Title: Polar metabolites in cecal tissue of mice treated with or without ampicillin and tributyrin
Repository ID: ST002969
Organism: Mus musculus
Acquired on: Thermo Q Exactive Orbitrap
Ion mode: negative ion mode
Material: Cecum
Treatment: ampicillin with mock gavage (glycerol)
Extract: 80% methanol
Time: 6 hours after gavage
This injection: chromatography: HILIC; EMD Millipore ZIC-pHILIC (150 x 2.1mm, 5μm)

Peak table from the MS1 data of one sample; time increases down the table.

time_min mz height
12.12 362.146 9.3e4
12.12 221.973 7.7e4
12.12 217.048 6.4e4
12.12 171.066 6.4e4
12.12 338.114 6.3e4
12.12 207.068 5.2e4
12.12 137.987 4.7e4
12.12 258.081 4.1e4
12.13 563.141 7.8e4
12.16 370.140 3.6e5
12.16 339.110 2.2e5
12.16 190.094 2.0e5
12.16 322.123 2.0e5
12.16 248.054 1.9e5
12.16 111.009 1.5e5
12.16 203.067 5.4e4
12.16 256.094 4.6e4
12.16 565.121 3.7e4
12.19 227.077 3.6e5
12.19 107.036 1.1e5
12.19 264.028 8.1e4
12.19 114.936 7.3e4
12.19 294.047 4.6e4
12.19 381.084 4.1e4
12.19 132.057 4.0e4
12.19 221.067 3.5e4
12.19 120.057 3.4e4
12.22 170.997 1.8e5
12.22 135.031 5.9e4
12.22 299.098 4.7e4
12.22 285.045 4.1e4
12.22 316.041 3.4e4
12.23 443.158 3.8e4
12.25 112.040 3.7e4
12.25 253.093 3.3e4
12.28 310.089 7.1e4
12.32 93.046 6.8e4
12.32 172.098 6.3e4
12.32 341.072 3.4e4
12.35 158.046 9.0e4
